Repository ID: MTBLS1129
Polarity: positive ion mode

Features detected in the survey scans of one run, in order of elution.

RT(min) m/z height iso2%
10.53 139.097 3.8e3 -
10.54 247.163 4.6e3 -
10.55 185.114 1.0e4 -
10.56 444.331 3.8e3 -
10.57 488.360 6.4e3 -
10.57 333.148 3.3e3 -
10.57 337.105 3.1e3 -
10.57 229.142 1.6e4 -
10.57 236.070 1.4e4 -
10.57 301.074 6.2e3 -
10.57 316.930 4.7e3 -
10.58 359.239 1.8e4 110
10.58 145.265 1.8e4 -
10.58 149.930 1.4e4 -
10.58 121.966 1.4e4 -
10.58 326.877 8.2e3 -
10.58 123.964 7.4e3 -
10.58 243.941 5.3e3 -
10.58 316.926 5.0e3 -
10.58 425.214 4.4e3 -
10.58 62.931 4.4e3 -
10.58 377.176 3.7e3 -
10.58 379.914 3.5e3 -
10.58 669.418 2.3e4 -
10.58 148.087 1.6e4 -
10.58 576.409 1.4e4 -
10.58 532.383 1.2e4 9
10.58 620.435 1.1e4 -
10.58 713.446 1.0e4 -
10.58 189.113 9.3e3 -
10.58 447.904 9.1e3 -
10.58 177.113 6.0e3 -
10.58 204.122 5.7e3 -
10.58 191.129 5.7e3 -
10.58 179.127 3.9e3 -
10.58 583.877 3.7e3 -
10.58 295.165 3.6e3 -
10.58 651.862 3.6e3 -
10.58 515.889 3.5e3 -
10.58 175.101 3.5e3 -
10.58 719.849 3.4e3 -
10.58 517.386 3.2e3 -
10.59 664.463 7.2e3 -
10.59 162.102 7.1e3 -
10.59 207.124 6.0e3 -
10.59 708.490 4.1e3 -
10.59 232.154 4.1e3 -
10.59 393.209 2.4e4 -
10.59 878.576 2.4e4 -
10.59 872.538 2.3e4 -
10.59 437.236 2.0e4 -
10.59 741.536 1.9e4 -
10.59 309.089 1.8e4 -
10.59 312.191 6.2e3 -
10.59 352.896 4.4e3 -
10.60 858.593 2.3e4 -
10.60 432.165 1.9e4 -
10.60 856.571 1.7e4 -
10.60 723.492 1.0e4 -
10.60 666.478 9.8e3 -
10.60 771.501 8.2e3 -
10.60 844.533 2.3e4 -
10.60 718.577 2.3e4 -
10.60 792.066 2.2e4 -
10.60 774.625 2.2e4 -
10.60 750.040 2.1e4 -
10.60 400.766 1.9e4 -
10.60 818.594 1.8e4 -
10.60 385.901 1.8e4 -
10.60 828.536 1.6e4 -
10.60 894.540 1.6e4 -
10.60 455.751 1.5e4 -
10.60 328.896 1.4e4 -
10.60 771.613 1.4e4 -
10.60 240.968 1.3e4 -
10.60 799.519 1.3e4 -
10.60 797.623 1.2e4 -
10.60 405.788 1.1e4 -
10.60 475.744 1.1e4 -
10.60 199.948 1.0e4 -
10.60 806.096 1.0e4 -
10.60 544.337 1.0e4 -
10.60 721.581 9.6e3 -
10.60 802.519 9.4e3 -
10.60 866.513 9.3e3 -
10.60 468.294 8.8e3 -
10.60 738.531 8.5e3 -
10.60 456.760 8.2e3 -
10.60 436.775 6.0e3 -
10.60 385.278 5.4e3 -
10.60 745.469 5.3e3 -
10.61 321.210 2.3e4 -
10.61 423.769 2.3e4 -
10.61 747.596 2.2e4 -
10.61 689.557 2.1e4 -
10.61 416.783 2.0e4 -
10.61 380.271 1.7e4 -
10.61 404.787 1.7e4 -
10.61 364.261 1.5e4 -
10.61 472.723 1.5e4 -
10.61 450.733 1.5e4 -
10.61 773.615 1.5e4 -
10.61 320.196 1.5e4 -
10.61 394.749 1.4e4 -
10.61 372.746 1.4e4 -
10.61 216.950 1.4e4 -
10.61 748.524 1.3e4 -
10.61 477.755 1.3e4 -
10.61 383.785 1.1e4 -
10.61 293.179 1.1e4 -
10.61 336.218 1.0e4 -
10.61 218.914 1.0e4 -
10.61 402.764 1.0e4 -
10.61 240.965 9.8e3 -
10.61 361.273 9.4e3 -
10.61 343.786 9.4e3 -
10.61 800.648 9.4e3 -
10.61 701.554 8.2e3 -
10.61 379.755 8.2e3 -
10.61 398.339 7.9e3 -
10.61 473.724 7.9e3 -
10.61 418.326 7.7e3 -
10.61 599.500 7.7e3 -
10.61 173.929 7.5e3 -
10.61 250.896 7.4e3 -
10.61 485.728 7.3e3 -
10.61 464.352 6.4e3 -
10.61 370.249 6.3e3 -
10.61 738.526 6.2e3 -
10.61 773.501 5.9e3 -
10.61 360.848 5.7e3 -
10.61 549.489 4.7e3 -
10.61 476.309 2.2e4 -
10.61 391.780 2.2e4 -
10.61 381.744 2.0e4 -
10.61 575.504 1.9e4 -
10.61 143.982 1.7e4 -
10.61 362.259 1.6e4 -
10.61 299.887 1.4e4 -
10.61 347.817 1.1e4 -
10.61 603.537 1.1e4 -
10.61 248.900 1.1e4 -
10.61 335.165 1.1e4 -
10.61 223.990 1.0e4 -
10.61 480.226 9.7e3 -
10.61 490.813 8.8e3 -
10.61 450.299 7.8e3 -
10.61 522.200 6.8e3 -
10.61 625.518 6.2e3 -
10.62 124.956 2.2e4 -
10.62 627.532 1.6e4 -
10.62 471.723 1.3e4 -
10.62 167.987 1.2e4 -
10.62 605.550 1.0e4 -
10.62 577.517 1.0e4 -
10.62 463.261 9.7e3 -
10.62 434.303 7.5e3 -
10.62 407.759 7.1e3 -
10.62 925.498 6.7e3 -
10.62 407.250 6.2e3 -
10.62 419.759 5.8e3 -
10.62 493.229 5.7e3 -
10.62 132.903 5.5e3 -
10.62 458.714 5.1e3 -
10.62 163.991 2.3e4 -
10.62 126.970 1.3e4 -
10.62 108.961 7.5e3 -
10.63 182.962 1.4e4 -
10.63 186.956 1.2e4 -
10.63 99.513 1.1e4 -
10.63 176.952 9.0e3 -
10.63 154.004 5.7e3 -
10.63 100.510 4.3e3 -
10.63 306.889 3.9e3 -
10.63 465.212 3.6e3 -
10.63 112.978 2.3e4 -
10.63 115.963 1.9e4 -
10.63 133.928 1.3e4 -
10.63 238.943 1.2e4 -
10.63 91.505 1.2e4 -
10.63 197.915 1.0e4 -
10.63 254.915 7.3e3 -
10.63 117.959 6.9e3 -
10.63 189.113 4.9e3 -
10.63 69.994 4.7e3 -
10.63 278.024 3.4e3 -
10.63 248.168 3.4e3 -
10.63 207.125 3.2e3 -
10.63 176.093 3.2e3 -
10.64 111.983 2.2e4 -
10.64 184.002 1.9e4 -
10.64 118.065 1.4e4 -
10.64 125.082 1.3e4 -
10.64 163.097 1.1e4 -
10.64 149.082 7.8e3 -
10.64 237.862 7.8e3 -
10.64 266.935 6.0e3 -
10.64 201.975 5.2e3 -
10.64 213.889 4.9e3 -
10.64 296.861 4.6e3 -
10.64 127.457 3.6e3 -
10.64 277.860 3.2e3 -
10.64 258.887 1.2e4 -
10.64 156.985 8.6e3 -
10.64 127.967 8.4e3 -
10.64 101.951 6.0e3 -
10.64 259.895 5.4e3 -
10.64 199.188 5.0e3 -
10.65 278.891 1.3e4 -
10.65 126.956 1.1e4 -
10.65 149.956 9.3e3 -
10.65 272.936 9.3e3 -
10.65 231.907 7.0e3 -
10.65 136.463 5.0e3 -
10.65 204.890 4.1e3 -
10.65 166.102 3.9e3 -
10.66 68.994 1.2e4 -
10.66 303.883 8.9e3 -
10.66 282.907 3.9e3 -
10.66 234.999 3.8e3 -
10.66 247.894 2.2e4 -
10.66 61.008 1.0e4 -
10.67 123.040 1.6e4 -
10.68 275.888 1.9e4 -
10.68 392.815 1.4e4 -
10.68 156.041 7.2e3 -
10.68 244.946 6.0e3 -
10.68 189.961 5.3e3 -
10.68 167.550 4.6e3 -
10.68 56.967 4.6e3 -
10.68 257.975 4.2e3 -
10.68 259.892 4.1e3 -
10.69 233.965 3.3e3 -
10.69 176.971 8.6e3 -
10.69 89.941 5.5e3 -
10.69 176.554 3.9e3 -
10.70 167.013 2.4e4 -
10.70 82.015 7.7e3 -
10.70 248.900 7.2e3 -
10.70 216.950 3.6e3 -
10.70 203.917 3.2e3 -
10.70 237.907 7.2e3 -
10.70 73.532 5.2e3 -
10.70 256.951 4.0e3 -
10.71 244.949 6.0e3 -
10.71 338.900 3.7e3 -
10.71 245.917 3.3e3 -
10.71 237.910 6.4e3 -
10.72 297.873 9.5e3 -
10.72 226.955 4.5e3 -
10.72 259.895 4.1e3 -
10.72 315.880 3.6e3 -
10.72 236.939 1.0e4 -
10.73 257.975 3.8e3 -
10.73 168.024 4.3e3 -
10.74 191.940 6.9e3 -
10.75 171.992 1.8e4 -
10.75 148.977 7.9e3 -
10.76 165.046 4.4e3 -
10.76 322.870 3.2e3 -
10.77 247.891 9.4e3 -
10.77 102.013 3.6e3 -
10.77 167.551 3.4e3 -
10.78 288.923 4.5e3 -
10.78 279.092 7.7e3 -
10.79 363.895 3.2e3 -
10.80 191.941 5.8e3 -
10.81 218.974 1.3e4 -
10.81 302.928 7.7e3 -
10.81 115.978 5.9e3 -
10.81 307.905 5.0e3 -
10.83 175.535 3.7e3 -
10.84 199.976 4.7e3 -
10.84 246.861 3.1e3 -
10.84 218.151 5.1e3 -
10.84 252.971 3.3e3 -
10.85 276.895 1.1e4 -
10.85 98.513 8.3e3 -
10.85 307.908 5.7e3 -
10.86 252.968 4.0e3 -
10.86 210.936 3.6e3 -
10.86 279.092 7.7e3 -
10.86 90.008 3.2e3 -
10.87 318.899 9.2e3 -
10.88 157.465 3.6e3 -
10.88 152.996 3.8e3 -
10.89 218.977 1.2e4 -
10.89 155.988 5.3e3 -
10.89 166.470 4.6e3 -
10.89 277.870 4.6e3 -
10.90 231.904 3.4e3 -
10.91 259.892 9.6e3 -
10.91 202.997 3.7e3 -
10.92 248.897 6.6e3 -
10.92 195.959 5.5e3 -
10.93 234.946 7.4e3 -
10.93 334.871 6.8e3 -
10.93 145.956 5.8e3 -
10.93 184.986 3.3e3 -
10.93 277.867 5.3e3 -
10.94 260.925 6.1e3 -
10.94 323.878 5.8e3 -
10.95 272.929 3.5e3 -
10.96 236.070 1.2e4 -
10.96 193.927 3.8e3 -
10.97 295.881 4.4e3 -
10.97 72.938 4.3e3 -
10.97 231.901 3.5e3 -
10.97 273.951 8.7e3 -
10.97 248.900 6.4e3 -
10.98 336.907 4.6e3 -
10.98 246.861 4.4e3 -
10.99 195.963 5.2e3 -
11.00 261.895 4.9e3 -
11.00 198.939 1.6e4 -
11.00 131.085 1.0e4 -
11.00 77.037 1.0e4 -
11.00 368.844 7.8e3 -
11.00 187.930 4.8e3 -
11.01 287.889 2.2e4 -
11.01 236.942 9.2e3 -
11.01 200.995 1.2e4 -
11.01 176.971 4.5e3 -
11.04 261.898 4.7e3 -
11.04 231.904 3.6e3 -
11.05 259.895 8.3e3 -
11.06 142.965 1.3e4 -
11.06 246.861 3.6e3 -
11.07 248.900 5.3e3 -
11.07 279.913 3.5e3 -
11.07 193.930 3.4e3 -
11.08 111.969 1.1e4 -
11.08 305.900 5.5e3 -
11.08 261.895 4.6e3 -
11.11 155.980 4.9e3 -
11.12 142.969 1.3e4 -
11.13 218.974 6.9e3 -
11.14 232.930 4.1e3 -
11.15 260.925 5.0e3 -
11.15 355.040 4.4e3 -
11.17 347.815 3.3e3 -
11.18 279.092 5.7e3 -
11.18 155.976 4.3e3 -
11.19 325.915 3.5e3 -
11.21 247.891 4.2e3 -
11.22 279.907 3.4e3 -
11.22 259.892 5.1e3 -
11.23 218.974 5.4e3 -
11.23 199.186 3.1e3 -
11.25 260.925 4.1e3 -
11.25 236.939 7.7e3 -
11.26 273.951 1.2e4 -
11.26 248.900 4.0e3 -
11.27 232.930 4.4e3 -
11.28 261.898 3.6e3 -
11.30 216.086 3.2e3 -
11.31 279.092 5.4e3 -
11.31 219.899 5.4e3 -
11.33 261.895 3.8e3 -
11.34 273.955 1.3e4 -
11.34 232.927 4.7e3 -
11.35 276.895 4.5e3 -
11.35 247.894 4.0e3 -
11.35 261.898 3.6e3 -
11.36 276.899 3.4e3 -
11.38 145.003 3.3e3 -
11.42 290.945 5.2e3 -
11.43 216.089 3.2e3 -
11.43 273.951 1.2e4 -
11.43 232.930 4.8e3 -
11.44 220.166 4.0e3 -
11.45 145.005 3.3e3 -
11.46 176.971 3.5e3 -
11.49 260.922 3.6e3 -
11.50 198.940 1.8e4 -
11.50 77.037 1.6e4 -
11.50 188.918 1.3e4 -
11.50 100.111 1.2e4 -
11.50 220.872 9.5e3 -
11.50 231.907 9.4e3 -
11.50 350.832 8.5e3 -
11.50 368.840 5.6e3 -
11.50 192.941 4.9e3 -
11.50 252.044 3.8e3 -
11.51 126.993 4.1e3 -
11.51 237.074 4.5e3 -
11.52 325.918 3.2e3 -
11.53 279.910 3.8e3 -
11.53 257.975 4.7e3 -
11.53 219.899 4.3e3 -
11.54 272.929 3.7e3 -
11.56 273.951 1.3e4 -
11.56 216.086 3.4e3 -
11.56 273.955 1.3e4 -
11.60 126.991 3.5e3 -
11.60 247.891 3.2e3 -
11.62 307.910 3.5e3 -
11.64 237.077 4.7e3 -
11.64 272.933 4.1e3 -
11.65 232.927 5.3e3 -
